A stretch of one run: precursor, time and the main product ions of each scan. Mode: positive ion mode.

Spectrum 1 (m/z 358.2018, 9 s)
**15-100%** 256.9639 341.0934
**0-15%** 88.1115 152.0617 215.0295 228.0915 229.0376 297.9886 313.1380 341.2679 341.3590

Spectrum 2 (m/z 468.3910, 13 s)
**15-100%** 133.0839 283.1719 451.3559
**0-15%** 89.0588 177.1077 239.1433 433.3250

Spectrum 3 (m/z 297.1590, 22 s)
**15-100%** 149.0206 150.0240 206.0859 280.1591 297.1608
**0-15%** 59.0622 121.0267 122.0293 205.0822 239.1017 279.1553

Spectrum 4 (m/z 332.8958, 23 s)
**15-100%** 136.9393 234.9176 332.8945
**0-15%** 168.9485 235.0102

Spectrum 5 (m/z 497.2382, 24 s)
**15-100%** 136.9394 218.9426 316.9190 497.2358
**0-15%** 234.9161 235.0141 300.9453 317.1148 317.9225 332.8950 398.9232 399.0240 414.8987 495.6583

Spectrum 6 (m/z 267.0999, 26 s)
**15-100%** 267.0977
**0-15%** 98.9815 123.0775 123.1179 143.0675 160.8841 168.9469 170.1167 194.1187 204.9022 207.1469 209.1159 218.1199 235.0865 249.1421 249.1763 249.1941 250.1790

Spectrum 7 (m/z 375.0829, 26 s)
**15-100%** 375.0806
**0-15%** 88.1139 112.8960 136.9394 221.1120 276.9002 277.0667 277.0874 292.8773 292.9087 293.0566 293.0912 293.1423 293.1864 315.1191 330.9097 340.2277 340.2695

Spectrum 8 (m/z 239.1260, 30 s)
**15-100%** 105.0341 163.0752 239.1291
**0-15%** 59.0520 77.0397 117.0920 197.0927

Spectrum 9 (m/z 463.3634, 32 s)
**15-100%** 88.1130 463.3637
**0-15%** 376.2609

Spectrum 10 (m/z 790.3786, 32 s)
**15-100%** 387.1814 404.2072 414.2159 415.2203
**0-15%** 267.1227 605.5500 790.3782

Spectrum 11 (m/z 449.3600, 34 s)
**15-100%** 74.0981 376.2591
**0-15%** 293.1958 302.1834 432.2153

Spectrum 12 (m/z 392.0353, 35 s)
**15-100%** 149.0229 150.0265 311.2223 375.2448 376.2610
**0-15%** 88.1107 113.0618 168.0330 261.1499 271.9418 279.1639 292.2017 307.1878 343.2066 343.2477 357.2034 357.2127 374.2415

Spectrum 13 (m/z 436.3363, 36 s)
**15-100%** 376.2597
**0-15%** 292.2016 293.1866 302.1835 377.2625

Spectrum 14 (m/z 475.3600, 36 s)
**15-100%** 376.2568 475.3620
**0-15%** 59.0632 60.0644 88.0775 88.1137 100.1128 119.0856 120.0890 302.1905 387.1752 415.2104 416.2104 458.2621

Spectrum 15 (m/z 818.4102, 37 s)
**15-100%** 387.1812 404.2063 415.2125 432.2356 818.4156
**0-15%** 119.0855 135.0808 267.1211 281.1388

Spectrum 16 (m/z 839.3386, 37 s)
**15-100%** 425.1358 453.1680 463.3642 464.3683 839.3395
**0-15%** 88.1131

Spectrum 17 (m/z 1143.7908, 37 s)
**15-100%** 376.2595 393.2861 751.5121 768.5375 1143.7924

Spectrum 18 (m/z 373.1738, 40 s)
**15-100%** 59.0633 373.1776
**0-15%** 102.1300 137.0558 237.1613 271.9380 305.2510 314.1441 337.2347 355.1867 356.0975 356.2461

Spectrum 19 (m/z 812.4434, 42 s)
**15-100%** 398.2425 627.5334 812.4458
**0-15%** 376.2615 421.3196 435.3208 436.3277 437.1916 437.3248

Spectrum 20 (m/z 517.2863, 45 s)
**15-100%** 102.1290 103.0886 230.2497 231.2497 517.2836
**0-15%** 59.0606 103.1332 231.2597 239.0955 301.1457 398.2406 415.2096 457.1489 457.2234 476.2574 499.3305 500.2950 500.3397

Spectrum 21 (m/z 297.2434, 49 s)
**15-100%** 149.0220 150.0253 206.0888 280.1611
**0-15%** 121.0281 122.0324 183.1355 205.0847 279.2310

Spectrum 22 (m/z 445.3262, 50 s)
**15-100%** 59.0626
**0-15%** 102.1288 185.1191 202.9596 220.9709 230.2487 231.2478 301.1445 325.1705 360.2655 367.1863 367.2103 385.2050 409.3196 427.2843 428.2797 428.2974 428.3759

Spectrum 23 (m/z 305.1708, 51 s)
**15-100%** 59.0668 91.0559 92.0592 119.0871 157.1031 171.0843 185.1347 212.2365 213.1247 213.2417 241.1209 273.1494 287.1674 287.2365
**0-15%** 98.9723 107.0866 129.0715 143.0803

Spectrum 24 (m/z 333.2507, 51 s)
**15-100%** 333.2542
**0-15%** 59.0630 120.0898 149.0587 150.0634 192.1808 224.0669 249.2024 250.1798 252.1613 259.1840 266.2226 277.1897 277.2018 284.1847 298.2519 316.2178 316.2714

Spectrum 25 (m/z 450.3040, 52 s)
**15-100%** 433.1812 450.3069
**0-15%** 59.0625 88.1149 119.0864 135.0741 157.0896 230.2484 309.2457 320.9270 322.9086 344.3161 365.2302 377.2555 397.3191 409.1916 433.2121 433.3374

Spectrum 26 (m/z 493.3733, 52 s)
**15-100%** 102.1278 476.3062 493.3756
**0-15%** 59.0618 88.1149 184.0698 307.1087 308.1217 363.1760 364.1869 373.2116 374.2351 374.2676 392.1621 419.2613 420.2367 433.1328 475.3134

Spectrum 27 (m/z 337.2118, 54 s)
**15-100%** 59.0630 337.2155
**0-15%** 216.9442 254.1526 279.1013 319.2606

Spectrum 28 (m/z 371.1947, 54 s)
**15-100%** 59.0630 268.2637 371.1994
**0-15%** 88.1142 101.0615 102.1293 129.0588 225.1142 241.2033 242.2513 293.2566 311.1886 335.2112 336.2508 336.2723 352.9817 353.1965 354.1672

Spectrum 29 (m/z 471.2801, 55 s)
**15-100%** 59.0629 88.1147 113.0622 129.1008 301.1505 351.1279 411.1134 411.1649 427.3166 454.2215
**0-15%** 151.1501

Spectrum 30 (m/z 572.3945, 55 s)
**15-100%** 230.2474
**0-15%** 149.0259 221.1177 274.2792 277.1793 279.1562 294.2063 294.2669 387.2884 555.3600

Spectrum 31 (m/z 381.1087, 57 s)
**15-100%** 102.1288 381.1105
**0-15%** 69.0456 103.1278 123.1149 172.9478 195.1256 239.1328 251.0452 252.0489 260.9494 260.9660 280.1525 299.1494 321.1328 321.2481 364.1859 364.3144

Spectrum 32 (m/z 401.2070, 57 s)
**15-100%** 59.0626 88.1124 401.2086
**0-15%** 58.8874 89.1157 121.0996 240.1400 296.9640 309.2122 334.2432 341.0980 348.2824 366.3098 383.3401 384.2700

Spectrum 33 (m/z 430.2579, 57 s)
**15-100%** 88.1127 115.0747 413.2279 430.2578
**0-15%** 156.9904 193.1649 313.1609 349.2350 363.2564 372.2464 377.3145 381.2614 395.2908 395.3159 412.3369 413.2820 413.3287

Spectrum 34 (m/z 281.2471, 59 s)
**15-100%** 149.0225 150.0260 151.0285 207.0913 281.2462
**0-15%** 55.0545 57.0737 83.0860 84.0808 121.0273 122.0320 123.0317 198.0869 205.0850 206.0891 239.1515 253.2578 263.2348

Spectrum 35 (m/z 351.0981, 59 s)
**15-100%** 351.1007
**0-15%** 123.1155 151.0960 186.9959 193.0623 197.1376 207.1213 208.0741 209.1684 222.9688 268.1750 277.0858 310.2356 319.2338 333.2645 334.1523 334.2104 334.2503

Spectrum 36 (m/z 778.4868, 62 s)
**15-100%** 274.2725 778.4835
**0-15%** 275.2772 579.5289 603.5374 760.4040

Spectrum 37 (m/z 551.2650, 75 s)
**15-100%** 551.2707
**0-15%** 59.0620 119.0855 120.0895 272.2462 272.2656 273.2595 279.1534 410.2551 430.1749 431.2636 435.2296 491.2333 491.2519 508.2475 534.2558 542.8759

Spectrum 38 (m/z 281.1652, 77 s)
**15-100%** 149.0231 150.0263 151.0281 207.0921 281.1660
**0-15%** 98.9752 121.0283 122.0294 123.0341 198.1202 202.0558 205.0809 206.0895 263.2011

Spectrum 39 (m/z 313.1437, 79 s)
**15-100%** 91.0544 149.0219 205.0867 313.1452
**0-15%** 59.0659 65.0403 121.0290 121.1066 183.0996 184.1074 239.0781 254.1341 268.2614 281.2119 295.2664 296.1708 296.2336

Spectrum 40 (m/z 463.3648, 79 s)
**15-100%** 88.1126 463.3660
**0-15%** 59.0618 102.1291 183.0983 299.2448 301.1389 301.2135 376.2673 428.3049 428.3144 430.0966 446.1176 446.3282 446.3461 454.8168 455.3368

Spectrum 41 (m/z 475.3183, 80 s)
**15-100%** 239.1019 475.3229
**0-15%** 59.0630 81.0712 88.1101 239.1291 251.0434 256.9556 281.2464 307.0928 307.1099 317.1150 363.1693 363.1925 415.1959 415.2793 419.2352 440.3398

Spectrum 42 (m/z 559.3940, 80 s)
**15-100%** 59.0637 559.3973
**0-15%** 113.0631 281.2109 301.1353 379.1749 439.2007 499.1633 501.2277

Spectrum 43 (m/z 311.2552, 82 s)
**15-100%** 221.1202 251.1978 276.1959 279.2281 293.2468 294.1807 294.2061 311.2585
**0-15%** 83.0839 105.0667 159.1214 168.1103 199.0734 209.1227 228.1685 265.2253 275.2506 293.1921

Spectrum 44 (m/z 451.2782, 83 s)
**15-100%** 451.2830
**0-15%** 59.0608 88.1157 123.1188 150.0676 173.0733 325.1969 349.2258 378.2667 388.3345 391.1487 391.2702 393.1877 405.2900 415.3407 419.3168 433.3426 433.3720

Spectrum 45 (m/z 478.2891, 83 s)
**15-100%** 88.1142 337.2719
**0-15%** 102.1284 191.0391 199.1311 245.2198 306.2843 311.2068 418.3318 435.2501 437.3071 443.3036 443.3348 443.3661 460.2900 461.2816 476.7861

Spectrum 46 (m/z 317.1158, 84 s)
**15-100%** 256.9647 317.1174
**0-15%** 59.0619 67.0523 88.1152 136.1183 172.0814 176.1497 196.9161 213.1455 225.2285 254.2872 255.2828 257.1172 264.2429 282.2164 282.2623 300.2642

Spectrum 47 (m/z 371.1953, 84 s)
**15-100%** 59.0629 268.9707 371.1942
**0-15%** 123.1160 129.0526 147.0677 251.1860 259.1979 275.2722 288.1812 289.2172 311.2059 321.2818 334.7636 336.2882 353.2671 353.3290 354.3405

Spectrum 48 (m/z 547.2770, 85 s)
**15-100%** 530.3755 547.2802
**0-15%** 59.0628 133.0832 165.0875 177.1083 178.1160 184.0731 185.0765 248.2118 269.2112 291.2276 292.2335 383.1414 403.2313 404.2411 529.3768 530.1846

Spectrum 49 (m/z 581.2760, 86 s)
**15-100%** 302.1411 303.1437 581.2821
**0-15%** 59.0634 184.0688 285.2333 301.1383 301.1600 302.3027 303.3016 499.1660 501.3797 506.3276 519.1512 521.0986 521.1808 528.3278 564.3867

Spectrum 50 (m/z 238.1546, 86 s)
**15-100%** 84.0819 196.1418 196.9246 221.1546 238.1551
**0-15%** 68.0539 109.0371 112.0495 136.9229 137.0302 152.9277 154.0954 155.1146 164.0681 179.0821 179.1567 193.1554 196.0988

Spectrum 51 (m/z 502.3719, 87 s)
**15-100%** 485.3482 502.3662
**0-15%** 89.0598 121.0637 133.0849 147.0816 165.0879 177.1107 209.1174 247.2054 271.1505 291.2321 313.2715 335.2522 359.2043 361.2758 443.2794 484.2836

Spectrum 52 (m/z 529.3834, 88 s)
**15-100%** 388.2906
**0-15%** 59.0622 301.1391 387.2875 389.2690 469.2607 511.2956 529.3827

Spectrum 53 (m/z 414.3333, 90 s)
**15-100%** 271.1520 397.2975 414.3326
**0-15%** 88.1117 121.0648 133.1006 147.1170 161.1328 165.0907 183.1084 215.1766 253.1951 271.2067 283.2422 361.3010 379.3046

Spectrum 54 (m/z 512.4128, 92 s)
**15-100%** 327.2023 512.4176
**0-15%** 59.0644 89.0610 133.0860 177.1100 221.1425 233.0662 239.1429 451.2781 452.1652 452.2785 471.3105 494.3752 495.2578 495.3907 510.7811 510.7984

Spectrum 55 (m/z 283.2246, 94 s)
**15-100%** 283.2235
**0-15%** 102.9698 105.0749 107.0911 114.9622 162.9894 171.0248 181.1010 182.0843 200.0975 205.1947 209.1644 209.1970 227.0854 241.1185 247.2442 265.2126 266.2482

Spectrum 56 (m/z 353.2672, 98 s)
**15-100%** 293.1783
**0-15%** 294.1833 353.2620

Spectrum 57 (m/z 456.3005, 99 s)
**15-100%** 315.2788 456.2991
**0-15%** 277.1975 293.1798 313.2696 314.2690 314.2834 336.2424 374.2051 389.3027 395.2531 396.1735 421.2845 421.3655 438.2900 439.2063 439.3365 439.3670

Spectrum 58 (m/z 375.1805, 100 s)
**15-100%** 293.1780 375.1817
**0-15%** 59.0622 97.0763 292.0905 308.2663 315.1765 333.1781 334.2035 340.2983 357.3187 358.2692

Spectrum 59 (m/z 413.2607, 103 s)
**15-100%** 293.1785 353.2030
**0-15%** 294.1847 395.2967

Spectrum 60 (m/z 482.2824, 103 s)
**15-100%** 341.2711
**0-15%** 133.0852 283.1726 313.2775 339.2928 340.2942 421.2353 441.3264 464.3057 465.3793

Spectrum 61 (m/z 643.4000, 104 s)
**15-100%** 365.1375 602.3708 643.4045
**0-15%** 59.0619 301.1422 302.3072 365.2144 365.2605 365.2823 460.3079 545.3181 573.1761 585.3475 601.3386 601.3806 625.3643 626.3469 626.3706

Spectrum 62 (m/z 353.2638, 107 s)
**15-100%** 293.1796 353.2608
**0-15%** 57.0754 59.0614 74.0979 75.0993 172.1238 204.0929 270.1102 293.1550 293.2664 317.2796 321.2656 335.2692 335.2893 336.2897 336.3162 336.3275

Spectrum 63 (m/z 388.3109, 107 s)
**15-100%** 59.0623 111.0439 129.0557 131.0832 241.1728 259.1881 279.2298 307.2204 328.2159 339.2466 339.2635 347.1953 353.3131 371.2319 371.2729 371.2916 371.3193 388.3142

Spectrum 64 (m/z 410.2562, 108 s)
**15-100%** 120.9952 135.0103 207.0304 393.2314 410.2611
**0-15%** 59.0620 102.9839 132.1386 193.0178 225.0412 289.1832 332.2821 350.2164 361.2068 375.2832 378.2671 392.2625 393.3275

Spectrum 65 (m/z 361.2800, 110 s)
**15-100%** 163.0769 164.0785 301.1393 301.2039 301.2199 343.1911 361.2849
**0-15%** 91.0519 105.0360 157.0992 240.9924 249.1605 269.3074 319.2347 326.2129 344.1559 344.1703 344.2856

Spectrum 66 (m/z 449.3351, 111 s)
**15-100%** 378.2885 396.2961 414.3066 449.3376
**0-15%** 59.0624 171.1445 173.0963 291.2255 329.2097 348.1883 350.2543 350.2708 368.3158 375.1843 389.2232 397.3262 414.2852 432.3356

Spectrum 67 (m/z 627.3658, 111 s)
**15-100%** 349.2132 627.3654
**0-15%** 301.1417 343.1900

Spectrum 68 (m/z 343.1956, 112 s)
**15-100%** 284.2655 302.1443 343.1936
**0-15%** 57.0714 88.1124 105.0321 119.0186 155.0935 163.0756 165.0217 175.0439 227.1483 282.2899 282.9719 283.2619 301.1471 308.2605 326.3035

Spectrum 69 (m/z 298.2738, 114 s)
**15-100%** 149.0213 150.0242 151.0279 207.0882 256.9651 281.1682 298.2700
**0-15%** 95.0843 152.9346 196.9138 206.0886 256.1565 256.2543 263.2456 280.2021 280.2292 280.2740 281.2514

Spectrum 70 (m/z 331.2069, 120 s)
**15-100%** 91.0557 92.0576 149.0213 150.0260 205.0867 206.0884 314.1437 314.2850 316.1765
**0-15%** 59.0623 98.9842 221.2134 238.1304 239.2239 246.2296 282.2590 313.1629 313.2578

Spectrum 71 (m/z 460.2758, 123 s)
**15-100%** 417.2372 460.2785
**0-15%** 176.9916 302.1518 337.2662 399.2283 425.3260 425.3592 443.2832 443.3371 443.3636

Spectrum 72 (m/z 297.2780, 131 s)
**15-100%** 149.0225 150.0265 206.0891 280.1618
**0-15%** 121.0276 205.0852 279.1616 279.2289 297.2803

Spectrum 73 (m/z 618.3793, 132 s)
**15-100%** 477.3534 558.4429 618.3765
**0-15%** 184.0759 301.2105 302.2154 313.2697 339.2358 364.2633 367.2823 455.3352 469.3603 557.4394 558.3370 558.3826 577.4073 600.3580 601.3746

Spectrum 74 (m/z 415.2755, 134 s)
**15-100%** 295.1946 355.2158
**0-15%** 355.2560 397.3148 415.2776

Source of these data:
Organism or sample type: Mus musculus
Treatment: adipocyte conditioned medium, BSA
Genotype: wild type
Method: QTOF positive mode
Material: macrophages
Data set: Metabolomics Workbench ST000684 - GNPS - Effect of fatty acids on macrophage (wild type versus knockout) lipid levels
Tags: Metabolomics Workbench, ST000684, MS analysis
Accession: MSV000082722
